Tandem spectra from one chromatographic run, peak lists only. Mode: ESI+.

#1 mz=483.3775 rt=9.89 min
strong (>30%): 279.2862 324.2711 325.2742 437.3526 465.3553 481.2643
medium (5-30%): 115.0226 119.0841 123.1146 140.1049 142.1161 172.0804 217.1054 218.8560 255.1608 264.2661 267.2824 287.1069 292.3116 320.3809 321.2896 334.3510 357.3305 366.7486 390.8415 395.1332 396.1535 419.2252

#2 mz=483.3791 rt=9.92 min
strong (>30%): 324.2702 481.2632
medium (5-30%): 97.0984 113.0955 116.0598 127.1448 140.8501 141.0367 164.1485 172.0662 177.1115 179.0842 216.1537 251.3016 254.1925 263.1805 267.2883 301.8165 321.0936 385.2803 395.1326 401.2343 410.3960 441.2926 443.3016 446.3857 449.9193 466.2786

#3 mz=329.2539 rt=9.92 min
strong (>30%): 286.2797
medium (5-30%): 97.0651 106.9833 110.1027 119.9280 125.1027 137.1325 139.1106 143.8790 187.1632 202.1833 215.2012 256.0801 261.1254 267.2733 268.2705 283.1702 285.2825 285.3130 287.2845 304.2888 327.1071 327.2108

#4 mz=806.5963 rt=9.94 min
strong (>30%): 184.0730
medium (5-30%): 101.0049 130.9461 146.9789 162.9552 185.0768 335.3224 339.2849 354.2609 397.2195 441.2933 449.2529 468.9503 475.4220 503.3223 540.2268 600.5125 601.5173 616.7315 625.5045 629.3514 651.3597 669.1700 747.4911 748.4824 803.4773 804.4402 804.5546

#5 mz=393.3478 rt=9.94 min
strong (>30%): 167.1675 167.9117 217.1054 235.9692 236.2382 259.3122 271.9047 311.1260 319.2105 329.2392 331.3306 332.3055 332.3350 335.2933 350.2729 372.9930 380.0769 389.3995 391.2178 391.2767 391.3211

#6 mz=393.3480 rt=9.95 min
strong (>30%): 127.1470 167.0337 184.0704 219.7516 231.2559 242.9079 247.1369 283.2600 286.0998 287.0934 293.1693 295.1894 303.2629 305.1749 316.1112 316.3023 329.1359 329.2423 334.8197 349.2607 357.2213 368.3695 373.1772 378.8598 389.2658 391.1959 391.2388 391.3202

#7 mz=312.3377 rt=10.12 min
strong (>30%): 116.1154 130.1232 143.0343 144.1344 155.1326 161.1014 167.1416 218.1971 219.1326 256.2582 266.1418 269.1133 270.1555 279.2272 283.0925 310.2250

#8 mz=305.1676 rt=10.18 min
strong (>30%): 121.0963 125.9651 127.8748 134.9626 151.1441 172.8453 191.1000 235.1230 238.1620 265.1331 275.0363 276.1361 284.0168 290.7961 302.0269 302.8573 303.1029 303.1270 303.3044

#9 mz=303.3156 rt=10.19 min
strong (>30%): 301.1245
medium (5-30%): 107.0860 113.1354 135.1128 166.0475 168.0661 181.0193 227.7743 237.8734 263.1574 275.0408 281.1806 283.1825 283.2796 300.2660 301.0836

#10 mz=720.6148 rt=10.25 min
strong (>30%): 184.0720
medium (5-30%): 115.9782 116.0467 120.0869 124.1164 166.0604 170.9958 174.8863 183.0433 183.8570 184.1026 185.0763 186.0774 226.9494 265.9605 266.9633 292.2329 295.1720 335.2454 381.2968 478.1928 513.8650 514.8776 518.9557 583.8842 584.4709 676.4140 676.5278

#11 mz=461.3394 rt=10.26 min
strong (>30%): 215.0932 417.3364
medium (5-30%): 129.9871 133.0650 155.0831 167.0671 180.1026 226.9524 227.1176 240.1098 254.1575 275.1587 287.2383 333.1218 345.9854 389.7213 391.2309 393.2115 394.2076 418.2765 419.3350 419.3636 422.6578 423.1693 441.3391 443.2512 456.4414 459.2896

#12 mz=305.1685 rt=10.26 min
strong (>30%): 129.0746 149.0214 158.9797 165.0673 172.0539 183.8519 204.0944 217.9739 235.1233 246.9430 259.7704 276.0406 277.0298 303.1017 303.1361 303.3045

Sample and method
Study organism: Homo sapiens
MS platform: maXis
Preparation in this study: Samples extracted with ethyl acetate or methanol; analysed by LC-MS/MS on a maXis qTOF instrument.
Run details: extract: ethyl acetate; clinical group: cystic fibrosis
Title: Lung cysticFibrosis tandemMS
